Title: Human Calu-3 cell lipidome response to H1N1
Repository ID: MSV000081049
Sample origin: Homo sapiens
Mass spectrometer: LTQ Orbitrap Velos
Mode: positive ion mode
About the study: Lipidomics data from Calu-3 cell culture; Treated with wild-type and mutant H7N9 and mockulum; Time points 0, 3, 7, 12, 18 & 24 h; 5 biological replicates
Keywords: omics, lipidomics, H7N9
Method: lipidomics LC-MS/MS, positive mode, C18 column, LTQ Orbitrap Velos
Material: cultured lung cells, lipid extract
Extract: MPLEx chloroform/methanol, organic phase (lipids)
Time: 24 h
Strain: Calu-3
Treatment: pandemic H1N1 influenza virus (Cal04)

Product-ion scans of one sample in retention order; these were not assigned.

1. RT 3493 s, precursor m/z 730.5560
712.5482	2
392.2767	10
391.2745	16
390.2721	9
341.2909	54
340.2877	100
339.2843	61
293.3000	3
292.2947	2
184.0704	60

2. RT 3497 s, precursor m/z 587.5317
264.2647	13
161.1302	5
149.1300	12
147.1144	10
137.1301	5
137.0933	7
135.1147	36
133.0992	18
123.1152	14
123.0784	4
121.0994	49
119.0839	22
111.1149	8
109.0997	52
107.0841	34
105.0685	18
97.0999	25
97.0636	23
95.0843	100
95.0480	6
93.0686	42
91.0530	27

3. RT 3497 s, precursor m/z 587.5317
570.6462	15
569.5795	86
552.7083	4
551.6189	7
533.6320	3
529.5635	3
487.7224	4
375.4043	3
305.2550	100
303.2930	4
287.3244	17
265.2976	10
213.1153	3
205.0606	3
177.2161	3
175.1844	4
165.1981	5
163.1234	5
161.0825	3
137.0600	3
135.0506	3
133.1014	3

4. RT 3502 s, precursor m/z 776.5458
758.5981	23
733.5134	4
591.5879	9
392.8964	5
392.2574	100
385.2967	33
185.9651	3
185.0450	4
183.9861	11

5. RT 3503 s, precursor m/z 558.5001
508.5262	66
428.0517	59
426.5027	100
388.8378	74
106.9264	99

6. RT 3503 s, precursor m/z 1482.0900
1422.2305	32
1320.7968	23
1319.9835	23
1116.8976	41
945.9456	19
918.4500	22
871.5455	24
859.8572	26
776.6854	40
762.4117	33
761.7358	100
760.7820	52
753.8071	25
750.7601	23
748.7241	62
747.7470	77
746.7670	47
745.8716	19
735.7633	57
720.6110	36
393.1132	25
317.6839	23

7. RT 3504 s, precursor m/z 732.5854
660.7095	2
635.8181	4
634.5714	100
613.7476	5
612.7190	11
609.7775	14
590.7072	2
577.7649	3
526.0052	2
464.2116	3
463.1895	16
441.4102	8
428.2189	7
266.1752	5
184.0629	23

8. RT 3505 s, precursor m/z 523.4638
523.4644	95
239.2334	15
221.2227	3
211.2024	25
193.1925	5
184.0706	3
165.1612	3
151.1461	6
137.1306	19
125.1306	4
123.1152	39
111.1154	17
109.0998	71
99.0791	2
97.0999	29
95.0843	100

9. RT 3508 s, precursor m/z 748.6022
185.9932	10
185.0015	27
183.9575	100

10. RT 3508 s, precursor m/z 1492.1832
1433.2118	4
929.6810	8
772.6621	9
760.6827	16
747.5421	10
746.5974	100
744.7722	3
720.6637	7

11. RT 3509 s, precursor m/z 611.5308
611.5289	32
307.2945	100
285.2173	19
284.2629	15
283.2589	29
149.1302	11
147.1140	11
135.1149	30
133.0992	18
131.0837	17
123.1152	23
121.0993	39
119.0841	23
117.0678	13
109.0997	42
107.0842	36
105.0685	23
97.0998	22
97.0635	37
95.0843	75
93.0687	47
91.0529	34

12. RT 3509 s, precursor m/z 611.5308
593.6168	23
575.5466	8
537.5559	7
469.4524	4
453.4332	5
409.3668	6
373.4118	4
356.0003	4
355.2368	4
317.3102	5
312.3413	4
307.3492	100
305.2428	8
289.2635	4
285.2703	10
271.3365	8
269.2538	18
267.2871	6
203.2051	6
201.2542	5
189.1729	4
135.1130	5

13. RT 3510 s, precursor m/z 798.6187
780.7588	5
755.5647	24
739.6453	11
711.6836	4
700.7191	4
657.7732	8
656.5232	7
615.6840	3
529.8544	3
511.6069	3
505.2875	8
504.4537	3
414.4431	4
186.0962	17
185.0552	23
184.0064	100

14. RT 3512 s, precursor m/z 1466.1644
1407.2505	6
929.8242	8
903.5822	8
761.6429	3
760.6651	18
748.8013	2
747.7001	10
746.6069	100
744.6807	4
734.7218	12
733.6960	2
732.7053	2
721.7130	5
720.6316	81
719.6409	9
718.6207	8

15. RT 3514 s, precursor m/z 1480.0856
1421.2714	8
1000.8948	7
943.9257	5
917.6381	9
762.8435	7
762.0803	9
760.7494	46
752.6437	64
748.5339	26
747.6331	22
746.6827	100
735.5054	5
734.7056	49
733.7599	20
732.8441	11
728.6476	28
721.6027	5
720.6057	35
718.8481	6
710.6591	6
392.2752	23
390.3067	11

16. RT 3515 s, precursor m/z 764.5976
747.6250	13
746.6515	17
721.4615	7
706.4950	9
666.6143	11
640.5372	12
586.8600	20
584.5298	13
529.2797	15
524.2982	11
501.7523	6
500.3767	26
468.2833	20
355.2849	3
346.2929	12
264.3084	65
185.1102	7
184.0326	100

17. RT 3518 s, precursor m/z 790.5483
772.5183	17
754.8759	6
749.1024	17
747.6621	100
722.1893	6
711.8617	19
667.6929	17
599.1385	15
524.6040	10
466.5595	3
344.3485	5
264.2777	7
184.0802	36

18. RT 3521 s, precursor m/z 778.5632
418.3033	7
392.2868	21
389.2979	5
387.2841	100
361.2683	11
320.3248	5
294.3114	20
203.1769	3
147.1144	4
145.0987	4
135.1146	5
133.0993	9
131.0840	7
121.0996	10
119.0839	12
117.0684	4
109.0998	4
107.0841	9
105.0686	8
95.0844	11
93.0687	11
91.0531	12

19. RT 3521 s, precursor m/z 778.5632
760.6937	23
637.6101	7
418.3407	29
392.2787	100
390.3442	4
387.2843	38
364.3847	4
361.2837	4

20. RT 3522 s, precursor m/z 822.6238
805.3571	4
763.6401	11
554.5278	3
186.1820	2
185.1455	9
184.0419	100

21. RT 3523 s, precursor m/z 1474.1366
1377.5903	14
1306.3389	90
991.1237	14
953.7144	28
805.9618	20
770.6649	39
765.0391	25
729.1062	66
727.8622	17
721.6113	44
703.4122	46
697.6465	100
654.3745	25
597.7528	29
581.3704	28
579.6197	85
392.3836	74
385.3694	16
362.3621	29

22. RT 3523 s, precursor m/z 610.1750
418.9891	9
415.0310	9
400.9789	17
355.0651	100
344.9718	8
326.9609	2
299.0575	25
285.0058	45
281.0473	20
266.9955	7
239.0915	17
225.0395	3
221.0812	36
167.0531	5
149.0428	24

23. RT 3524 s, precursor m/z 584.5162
566.4312	100
411.3742	70
388.7684	13
305.0003	17

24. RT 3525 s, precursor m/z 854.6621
852.7977	57
836.6617	76
795.4303	100
756.5044	13
705.1550	9
669.5964	64
597.2101	17
574.5565	14
572.3593	25
514.3137	25
511.9828	37
222.2331	6

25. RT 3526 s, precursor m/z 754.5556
394.2927	21
393.2901	38
392.2870	26
365.2994	23
363.2748	54
362.2719	100
361.2690	58
295.3145	18
294.3110	17
204.1797	19
203.1763	21
133.0992	12
129.0528	19
121.0993	15
120.0871	9
119.0839	23
117.0684	9
107.0841	11
105.0684	15
95.0843	19
93.0686	11
91.0531	15

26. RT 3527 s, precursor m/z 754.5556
736.5782	27
735.5975	15
695.6035	6
613.6677	18
394.3073	52
393.3260	100
392.2990	80
390.3203	12
365.2746	4
363.3136	13
362.2911	25
361.2974	17

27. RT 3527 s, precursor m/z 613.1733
421.9869	14
403.9778	17
402.9765	14
358.0634	96
357.0631	100
356.0659	86
355.0655	39
302.0552	14
301.0549	20
300.0577	18
299.0572	19
288.0029	19
287.0029	34
286.0059	31
285.0058	32
283.0443	19
282.0480	17
239.0918	19
223.0776	23
222.0816	26
221.0812	38
149.0428	37

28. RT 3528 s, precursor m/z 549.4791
549.4795	67
265.2498	8
264.2647	7
247.2384	4
239.2334	8
237.2175	12
219.2075	9
211.2023	9
163.1459	7
151.1459	6
149.1303	15
139.1097	5
137.1306	18
135.1149	33
123.1152	36
121.0995	36
111.1154	18
109.0998	60
107.0841	13
97.1000	41
95.0843	100
93.0687	13

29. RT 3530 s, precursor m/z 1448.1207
1439.7927	3
1434.0826	5
1307.2926	9
1074.2015	6
968.6954	32
869.3264	4
815.7177	3
772.7804	2
745.9456	3
728.5580	46
727.7192	19
720.7025	62
719.5054	10
702.5795	15
604.7999	21
603.8712	6
579.5561	100
392.3258	12
339.1823	3

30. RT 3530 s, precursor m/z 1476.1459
1237.9928	14
956.7722	30
912.5593	16
786.6433	14
774.6688	16
773.7125	28
772.8259	58
770.6683	19
758.7780	36
748.1288	17
746.6332	100
745.6514	19
744.7415	38
732.6595	28
730.6984	13
724.6305	23
718.7515	28
706.8303	79
704.7002	18
691.2842	17
606.7742	25
605.5304	14
